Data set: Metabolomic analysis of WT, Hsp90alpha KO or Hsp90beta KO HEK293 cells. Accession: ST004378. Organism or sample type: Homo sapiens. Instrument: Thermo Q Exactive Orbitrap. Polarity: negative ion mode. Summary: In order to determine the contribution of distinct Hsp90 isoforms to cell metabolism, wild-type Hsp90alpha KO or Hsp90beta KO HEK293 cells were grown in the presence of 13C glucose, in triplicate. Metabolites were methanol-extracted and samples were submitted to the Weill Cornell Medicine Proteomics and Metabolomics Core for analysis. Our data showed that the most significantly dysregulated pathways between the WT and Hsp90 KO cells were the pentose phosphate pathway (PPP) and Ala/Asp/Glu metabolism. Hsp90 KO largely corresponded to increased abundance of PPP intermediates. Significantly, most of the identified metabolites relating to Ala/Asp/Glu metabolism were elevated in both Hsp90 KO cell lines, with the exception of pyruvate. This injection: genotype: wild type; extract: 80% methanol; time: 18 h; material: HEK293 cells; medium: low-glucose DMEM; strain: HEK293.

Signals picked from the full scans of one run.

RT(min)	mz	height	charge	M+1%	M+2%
13.34	141.067	3.8e4	-	-	-
13.34	113.266	3.6e4	-	-	-
13.34	346.056	3.3e4	-	-	-
13.36	742.078	2.1e5	1	22	-
13.36	915.027	6.3e4	-	-	-
13.36	194.057	4.4e4	-	-	-
13.36	128.040	3.2e4	-	-	-
13.38	503.982	2.9e5	1	46	-
13.38	275.089	1.6e5	-	-	-
13.38	313.995	6.7e4	-	-	-
13.38	522.954	6.6e4	-	-	-
13.38	507.937	5.5e4	-	-	-
13.38	169.026	4.5e4	-	-	-
13.38	118.023	3.6e4	-	-	-
13.38	101.375	3.5e4	-	-	-
13.40	598.951	9.7e4	-	-	-
13.40	620.936	6.2e4	-	-	-
13.40	502.921	5.4e4	-	-	-
13.40	424.977	5.1e4	-	-	-
13.40	812.029	5.0e4	-	-	-
13.40	840.063	3.9e4	-	-	-
13.40	220.083	3.8e4	-	-	-
13.42	321.055	1.2e5	-	-	-
13.42	113.989	6.8e4	-	-	-
13.42	436.043	6.5e4	-	-	-
13.42	149.036	3.5e4	-	-	-
13.42	163.051	3.4e4	-	-	-
13.42	119.025	3.2e4	-	-	-
13.44	292.868	9.6e4	-	-	-
13.44	643.122	7.6e4	-	-	-
13.44	429.994	6.5e4	-	-	-
13.44	208.036	4.1e4	-	-	-
13.44	402.973	3.6e4	-	-	-
13.44	204.041	3.3e4	-	-	-
13.44	308.072	3.2e4	-	-	-
13.47	272.020	6.2e4	-	-	-
13.47	148.044	4.6e4	-	-	-
13.47	128.018	3.4e4	-	-	-
13.47	103.031	3.3e4	-	-	-
13.47	135.040	3.1e4	-	-	-
13.49	370.990	1.2e5	-	-	-
13.49	178.046	7.4e4	-	-	-
13.49	200.174	4.9e4	-	-	-
13.49	194.989	4.3e4	-	-	-
13.49	334.880	3.7e4	-	-	-
13.49	294.995	3.6e4	-	-	-
13.49	244.985	3.6e4	-	-	-
13.49	510.860	3.5e4	-	-	-
13.49	158.009	3.5e4	-	-	-
13.49	153.056	3.3e4	-	-	-
13.51	254.913	6.6e4	-	-	-
13.51	291.050	3.4e4	-	-	-
13.51	135.031	3.3e4	-	-	-
13.51	169.098	3.2e4	-	-	-
13.51	274.962	3.1e4	-	-	-
13.51	176.035	3.0e4	-	-	-
13.53	152.996	3.1e4	-	-	-
13.55	339.070	1.1e5	-	-	-
13.55	128.045	3.1e4	-	-	-
13.57	369.977	7.6e4	-	-	-
13.57	157.025	7.3e4	-	-	-
13.57	340.062	5.5e4	-	-	-
13.57	178.051	4.4e4	-	-	-
13.59	272.000	3.4e5	-	-	-
13.59	829.096	9.7e4	1	29	-
13.59	108.046	3.3e4	-	-	-
13.59	192.067	3.1e4	-	-	-
13.59	712.134	3.0e4	-	-	-
13.61	372.987	1.6e5	-	-	-
13.61	499.988	1.0e5	-	-	-
13.61	141.019	9.5e4	-	-	-
13.61	611.191	5.0e4	-	-	-
13.61	166.034	3.7e4	-	-	-
13.61	597.967	3.6e4	-	-	-
13.63	405.021	1.7e5	1	36	-
13.63	308.978	1.0e5	-	-	-
13.63	306.574	8.9e4	-	-	-
13.63	206.057	4.7e4	-	-	-
13.63	277.006	3.8e4	-	-	-
13.63	168.067	3.7e4	-	-	-
13.63	189.031	3.7e4	-	-	-
13.63	156.001	3.6e4	-	-	-
13.63	195.041	3.3e4	-	-	-
13.65	191.020	2.0e5	-	-	-
13.65	202.072	1.9e5	-	-	-
13.65	130.042	1.3e5	-	-	-
13.65	104.757	6.6e4	-	-	-
13.65	333.029	5.4e4	-	-	-
13.65	76.269	5.1e4	-	-	-
13.65	272.089	4.4e4	-	-	-
13.65	274.007	3.6e4	-	-	-
13.65	152.789	3.5e4	-	-	-
13.67	633.132	3.4e5	1	30	14
13.67	289.995	2.5e5	-	-	-
13.67	158.082	2.3e5	1	14	-
13.67	306.568	2.0e5	2	29	-
13.67	190.036	1.6e5	-	-	-
13.67	304.061	4.1e4	-	-	-
13.67	505.005	4.0e4	-	-	-
13.67	521.970	4.0e4	-	-	-
